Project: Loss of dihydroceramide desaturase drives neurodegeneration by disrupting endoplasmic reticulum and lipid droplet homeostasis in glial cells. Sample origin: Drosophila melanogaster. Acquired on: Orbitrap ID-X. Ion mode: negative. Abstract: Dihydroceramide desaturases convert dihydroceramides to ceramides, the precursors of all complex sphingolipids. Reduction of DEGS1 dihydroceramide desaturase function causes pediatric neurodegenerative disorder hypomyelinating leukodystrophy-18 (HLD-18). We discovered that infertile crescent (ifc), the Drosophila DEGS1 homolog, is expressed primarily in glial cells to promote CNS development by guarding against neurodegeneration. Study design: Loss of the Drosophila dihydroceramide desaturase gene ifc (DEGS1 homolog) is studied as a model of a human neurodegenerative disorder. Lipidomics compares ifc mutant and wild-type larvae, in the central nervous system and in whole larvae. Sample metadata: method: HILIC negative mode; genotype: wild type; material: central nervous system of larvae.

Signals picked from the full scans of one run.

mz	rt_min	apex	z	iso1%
607.389	1.03	7.2e4	-	-
245.007	1.03	7.2e4	-	-
297.047	1.03	6.8e4	-	-
103.040	1.03	6.7e4	-	-
169.087	1.03	6.6e4	-	-
76.970	1.03	6.3e4	-	-
137.940	1.03	6.0e4	-	-
116.934	1.03	5.9e4	-	-
201.113	1.03	5.9e4	-	-
71.067	1.03	5.7e4	-	-
87.045	1.03	5.6e4	-	-
237.124	1.03	5.5e4	-	-
97.041	1.03	5.4e4	-	-
166.040	1.03	5.1e4	-	-
227.093	1.03	4.8e4	-	-
130.931	1.03	4.8e4	-	-
159.103	1.03	4.7e4	-	-
128.017	1.03	4.7e4	-	-
99.020	1.03	4.7e4	-	-
121.029	1.05	3.4e5	-	-
356.281	1.05	3.1e5	-	-
301.166	1.05	3.0e5	-	-
372.276	1.05	2.9e5	-	-
283.252	1.05	2.7e5	-	-
297.243	1.05	2.0e5	-	-
173.495	1.05	1.6e5	-	-
166.054	1.05	1.5e5	-	-
631.482	1.05	1.5e5	-	-
83.025	1.05	1.3e5	-	-
126.905	1.05	8.6e4	-	-
255.225	1.05	7.7e4	-	-
299.259	1.05	7.0e4	-	-
121.028	1.05	6.0e4	-	-
173.044	1.05	4.1e4	-	-
74.025	1.05	3.7e4	-	-
178.051	1.05	3.6e4	-	-
223.025	1.05	3.5e4	-	-
95.980	1.05	3.2e4	-	-
297.280	1.05	3.2e4	-	-
157.052	1.05	3.2e4	-	-
270.813	1.05	3.1e4	-	-
85.029	1.05	2.9e4	-	-
211.134	1.05	2.7e4	-	-
84.009	1.05	2.6e4	-	-
269.212	1.05	2.6e4	-	-
83.024	1.05	2.5e4	-	-
87.009	1.05	2.4e4	-	-
124.040	1.05	2.4e4	-	-
96.977	1.05	2.4e4	-	-
142.051	1.05	2.3e4	-	-
112.051	1.05	2.2e4	-	-
844.572	1.08	4.1e4	-	-
233.103	1.08	3.8e4	-	-
130.087	1.08	3.1e4	-	-
117.056	1.08	2.5e4	-	-
119.025	1.08	2.3e4	-	-
226.181	1.11	1.0e5	-	-
792.540	1.11	6.7e4	-	-
129.056	1.11	6.5e4	-	-
790.523	1.11	5.8e4	1	40
145.050	1.11	2.9e4	-	-
147.066	1.11	2.8e4	-	-
76.969	1.11	2.8e4	-	-
98.025	1.11	2.4e4	-	-
203.065	1.17	2.6e5	-	-
85.029	1.17	3.6e4	-	-
87.045	1.17	2.9e4	-	-
74.025	1.17	2.8e4	-	-
91.022	1.19	1.9e5	1	9
225.008	1.19	3.1e4	-	-
128.035	1.22	2.5e5	-	-
87.009	1.22	1.7e5	-	-
103.040	1.22	7.2e4	-	-
115.040	1.22	5.1e4	-	-
171.066	1.22	4.5e4	-	-
128.034	1.22	4.5e4	-	-
87.008	1.22	3.7e4	-	-
237.062	1.22	2.4e4	-	-
113.036	1.22	2.2e4	-	-
75.008	1.25	1.6e5	-	-
97.041	1.25	6.5e4	-	-
129.019	1.25	2.9e4	-	-
166.054	1.28	1.6e5	-	-
91.030	1.28	3.2e4	-	-
89.024	1.31	6.6e4	-	-
75.009	1.37	7.6e5	1	3
75.008	1.37	2.1e5	1	11
104.025	1.37	3.2e4	-	-
88.040	1.41	3.5e4	-	-
99.020	1.41	3.1e4	-	-
108.996	1.41	2.8e4	-	-
104.025	1.50	4.1e4	1	5
91.030	1.53	7.0e4	1	5
165.017	1.56	9.8e4	-	-
121.029	1.56	5.4e4	1	6
166.023	1.56	5.3e4	1	5
166.054	1.59	2.1e5	1	5
135.945	1.59	8.6e4	-	-
114.936	1.59	7.7e4	-	-
87.009	1.68	7.6e4	-	-
171.066	1.71	2.5e5	1	5
116.928	1.71	2.0e5	-	-
127.076	1.71	6.2e4	1	6
116.927	1.71	3.6e4	-	-
171.064	1.71	3.3e4	-	-
119.025	1.71	3.1e4	1	8
93.009	1.74	1.9e5	1	3
166.054	1.74	1.8e5	1	4
112.985	1.74	1.2e5	1	2
135.945	1.74	1.2e5	1	2
83.025	1.74	1.1e5	1	2
89.023	1.74	8.8e4	-	-
126.905	1.74	7.3e4	-	-
157.052	1.74	5.6e4	1	7
68.014	1.74	4.9e4	-	-
116.934	1.74	3.6e4	-	-
92.025	1.74	2.9e4	-	-
121.041	1.74	2.8e4	1	7
90.010	1.74	2.8e4	-	-
99.926	1.74	2.7e4	-	-
98.025	1.74	2.7e4	-	-
83.024	1.74	2.7e4	1	9
107.025	1.74	2.4e4	-	-
112.984	1.74	2.3e4	1	9
94.981	1.77	2.6e5	-	-
117.019	1.80	2.4e4	-	-
89.024	1.83	9.6e5	1	3
99.020	1.83	3.7e4	-	-
134.047	1.83	2.7e4	-	-
119.035	1.83	2.5e4	-	-
76.970	1.83	2.3e4	-	-
135.945	1.95	5.2e4	-	-
91.022	1.98	1.2e5	-	-
126.905	1.98	5.5e4	-	-
112.985	1.98	5.3e4	1	2
97.041	1.98	2.9e4	1	5
166.054	2.01	1.2e5	-	-
111.019	2.01	4.8e4	-	-
91.030	2.10	4.9e4	-	-
88.040	2.10	3.5e4	-	-
114.936	2.10	3.3e4	-	-
83.025	2.16	6.0e4	-	-
126.905	2.16	5.7e4	-	-
112.985	2.16	5.6e4	-	-
283.264	2.20	1.4e5	1	15
166.054	2.20	1.2e5	-	-
91.022	2.20	1.2e5	-	-
93.009	2.20	9.8e4	-	-
116.928	2.20	8.3e4	-	-
99.020	2.20	4.0e4	1	3
114.936	2.20	3.9e4	-	-
80.917	2.20	3.9e4	-	-
281.249	2.20	3.1e4	1	20
126.905	2.29	6.0e4	-	-
78.919	2.29	2.9e4	-	-
83.025	2.32	5.8e4	-	-
112.985	2.38	5.5e4	-	-
194.906	2.38	4.4e4	-	-
94.981	2.41	4.0e5	-	-
166.054	2.41	1.3e5	-	-
116.928	2.41	1.3e5	-	-
135.945	2.41	4.8e4	-	-
114.936	2.41	3.6e4	-	-
116.927	2.41	2.4e4	-	-
93.001	2.41	2.3e4	1	8
83.025	2.47	6.1e4	-	-
116.928	2.54	1.0e5	-	-
134.893	2.54	6.8e4	-	-
134.047	2.54	3.0e4	1	5
112.985	2.57	5.3e4	-	-
91.030	2.57	5.1e4	-	-
194.906	2.57	4.5e4	-	-
135.945	2.57	4.4e4	-	-
136.891	2.57	3.6e4	-	-
96.969	2.57	2.5e4	-	-
134.893	2.60	2.6e4	1	10
134.894	2.69	1.9e5	-	-
96.970	2.69	9.3e4	-	-
136.891	2.69	6.0e4	-	-
98.967	2.69	4.3e4	-	-
208.935	2.75	3.7e4	-	-
97.041	2.75	3.6e4	-	-
92.928	2.81	2.9e4	-	-
279.039	2.84	7.4e4	1	8
112.985	2.84	6.2e4	-	-
196.065	2.84	2.8e4	1	6
96.970	2.87	1.5e5	-	-
93.009	2.87	1.1e5	1	4
246.057	2.87	4.2e4	1	7
96.969	2.87	3.2e4	-	-
97.041	2.87	3.1e4	-	-
330.919	2.87	3.0e4	1	22
98.967	2.90	6.9e4	-	-
98.967	3.00	7.3e4	-	-
112.985	3.00	6.5e4	-	-
83.025	3.00	5.2e4	-	-
96.970	3.12	2.1e5	1	1
93.009	3.12	1.2e5	1	4
112.985	3.12	7.8e4	-	-
83.025	3.12	5.8e4	-	-
114.936	3.12	3.7e4	-	-
68.014	3.12	3.1e4	-	-
91.022	3.19	6.7e4	-	-
91.030	3.22	2.6e4	-	-
93.008	3.28	2.4e4	-	-
134.894	3.34	6.2e4	-	-
97.041	3.34	3.1e4	-	-
164.071	3.38	7.6e4	1	7
132.868	3.38	2.6e4	-	-
92.928	3.44	2.8e4	-	-
132.868	3.56	2.7e4	-	-
94.981	3.59	1.9e5	-	-
96.970	3.63	2.3e5	1	1
112.985	3.63	7.5e4	-	-
128.035	3.63	5.8e4	1	5
288.779	3.63	2.5e4	-	-
97.041	3.66	4.3e4	-	-
91.030	3.66	3.1e4	-	-
111.020	3.66	2.3e4	-	-
226.997	3.69	1.5e5	1	4
91.022	3.69	1.0e5	-	-
116.035	3.69	2.5e4	-	-
208.935	3.69	2.3e4	-	-
94.981	3.72	3.4e5	-	-
99.020	3.72	3.9e4	-	-
88.004	3.72	2.9e4	-	-
68.014	3.72	2.7e4	-	-
114.936	3.72	2.5e4	-	-
126.905	3.75	7.0e4	-	-
83.025	3.75	5.3e4	-	-
91.030	3.75	4.9e4	-	-
97.041	3.75	3.3e4	-	-
91.022	3.78	1.2e5	1	11
93.009	3.78	1.2e5	-	-
129.019	3.78	2.6e4	-	-
94.981	3.81	3.5e5	-	-
254.016	3.81	2.9e4	1	6
130.087	3.84	1.7e5	1	6
88.040	3.84	3.7e4	-	-
112.985	3.87	6.0e4	-	-
130.086	3.87	3.1e4	-	-
97.041	4.09	3.3e4	-	-
116.928	4.09	3.1e4	-	-
88.040	4.12	3.4e4	-	-
91.021	4.12	2.7e4	-	-
166.052	4.12	2.2e4	-	-
94.981	4.15	3.7e5	-	-
166.054	4.15	1.4e5	1	5
93.009	4.19	1.2e5	-	-
126.905	4.19	6.9e4	-	-
91.030	4.22	4.5e4	1	5
114.936	4.22	2.4e4	-	-
167.021	4.22	2.3e4	-	-
74.025	4.25	2.4e4	-	-
68.014	4.25	2.2e4	-	-
195.051	4.28	7.9e4	1	5
97.041	4.28	3.3e4	-	-
91.022	4.34	1.2e5	1	11
99.020	4.34	3.8e4	-	-
114.936	4.34	2.5e4	-	-
74.025	4.34	2.4e4	-	-
203.082	4.37	2.8e4	1	21
203.083	4.44	6.8e4	1	9
94.981	4.47	3.6e5	-	-
91.022	4.47	1.2e5	-	-
93.009	4.47	1.1e5	1	4
245.043	4.47	2.8e4	-	-
116.928	4.50	5.7e4	-	-
194.906	4.50	3.0e4	-	-
175.025	4.62	1.8e5	1	6
116.072	4.62	8.8e4	-	-
175.022	4.66	2.7e4	-	-
93.009	4.69	1.2e5	-	-
83.025	4.69	3.7e4	-	-
166.054	4.75	1.3e5	-	-
114.056	4.78	2.1e5	1	4
91.030	4.81	4.2e4	-	-
114.055	4.81	3.4e4	-	-
126.905	4.84	6.0e4	-	-
128.035	4.84	3.7e4	-	-
195.051	4.94	2.5e4	-	-
97.041	4.97	3.3e4	-	-
83.025	5.00	3.2e4	-	-
94.981	5.06	3.0e5	-	-
166.054	5.06	1.2e5	-	-
91.030	5.06	3.6e4	1	5
112.985	5.16	4.0e4	-	-
88.040	5.16	3.9e4	-	-
94.980	5.25	6.6e4	-	-
126.905	5.28	5.9e4	-	-
94.981	5.35	3.1e5	-	-
197.807	5.35	2.7e4	-	-
112.985	5.41	4.0e4	-	-
124.007	5.47	4.3e5	1	1
124.006	5.47	8.3e4	1	3
91.022	5.57	1.1e5	-	-
126.905	5.57	5.8e4	-	-
94.981	5.60	3.2e5	-	-
118.051	5.60	8.6e4	1	3
88.040	5.60	3.8e4	-	-
99.020	5.63	4.0e4	-	-
91.030	5.63	3.2e4	-	-
83.025	5.63	2.8e4	-	-
346.055	5.70	1.3e5	1	7
154.947	5.70	2.3e4	-	-
98.025	5.70	2.3e4	-	-
128.035	5.76	5.1e4	1	6
91.030	5.82	3.0e4	-	-
93.009	5.85	1.1e5	-	-
91.022	5.88	1.2e5	-	-
128.035	5.88	1.2e5	1	4
147.049	5.88	6.0e4	1	12
102.056	5.88	5.6e4	1	5
88.039	5.88	5.1e4	1	13
315.081	5.88	3.0e4	1	10
306.076	5.91	5.6e5	1	8
88.040	5.91	2.3e5	1	3
117.019	5.91	6.1e4	1	5
154.062	6.01	5.5e5	1	6
174.040	6.04	8.5e5	1	10
174.038	6.04	1.3e5	1	20
154.060	6.07	8.7e4	1	6
94.981	6.10	2.8e5	-	-
130.051	6.10	4.4e4	1	4
131.046	6.16	6.7e4	1	5
132.029	6.19	4.7e4	-	-
145.062	6.22	1.1e5	1	4
662.104	6.25	2.7e4	1	28
126.905	6.28	8.0e4	-	-
112.985	6.28	4.5e4	-	-
487.179	6.28	4.3e4	-	-
496.179	6.28	4.3e4	1	17
474.147	6.28	3.4e4	-	-
473.163	6.28	3.4e4	1	21
516.158	6.28	3.1e4	1	15
171.004	6.28	2.3e4	-	-
123.902	6.28	2.3e4	-	-
341.109	6.31	4.4e6	1	14
683.226	6.31	3.9e5	1	25
94.981	6.31	3.2e5	-	-
404.105	6.31	2.9e5	1	12
171.006	6.31	2.5e5	1	3
255.233	6.31	1.9e5	1	13
384.115	6.31	1.7e5	1	13
93.009	6.31	1.2e5	1	4
513.123	6.31	9.4e4	1	19
99.020	6.31	4.1e4	-	-
363.091	6.31	3.9e4	1	12
855.240	6.31	3.2e4	1	26
281.249	6.31	3.1e4	1	21
83.025	6.31	3.0e4	-	-
270.813	6.31	2.9e4	-	-
91.030	6.31	2.9e4	1	7
387.115	6.31	2.8e4	1	15
91.022	6.34	1.5e5	-	-
171.004	6.34	3.4e4	-	-
102.056	6.37	2.8e4	-	-
489.147	6.40	9.0e4	1	16
126.905	6.40	6.3e4	-	-
446.152	6.40	2.3e4	-	-
147.028	6.43	1.8e5	1	5
74.025	6.43	5.2e4	-	-
147.027	6.43	3.6e4	-	-
97.041	6.43	2.8e4	-	-
147.030	6.46	1.2e6	1	1
145.014	6.46	1.2e5	1	4
96.970	6.46	5.5e4	-	-
168.990	6.46	4.2e4	1	4
101.024	6.46	2.9e4	-	-
214.047	6.52	6.6e4	1	18
112.985	6.55	3.9e4	-	-
98.025	6.55	2.3e4	1	5
214.048	6.58	2.5e5	1	5
96.969	6.65	8.0e5	-	-
96.969	6.65	1.8e5	-	-
194.944	6.65	1.2e5	-	-
91.022	6.65	1.1e5	-	-
78.959	6.65	6.4e4	-	-
176.935	6.68	6.2e4	-	-
194.946	6.74	4.6e5	1	0
292.923	6.74	2.4e5	-	-
176.936	6.74	1.4e5	-	-
158.925	6.74	3.5e4	-	-
78.959	6.77	3.5e5	-	-
196.895	6.77	3.7e4	-	-
390.901	6.77	2.8e4	-	-
94.981	6.80	1.2e5	-	-
93.009	6.80	8.7e4	-	-
99.020	6.80	2.9e4	-	-
133.013	6.84	3.6e5	-	-
91.022	6.84	1.0e5	-	-
133.012	6.84	6.6e4	-	-
606.077	6.87	3.0e4	1	16
126.905	6.90	4.4e4	-	-
133.014	6.93	1.1e6	1	4
115.003	6.93	6.6e4	1	3
91.022	6.96	1.0e5	-	-
126.905	7.09	4.9e4	-	-
140.012	7.09	3.1e4	-	-
112.985	7.12	3.2e4	-	-
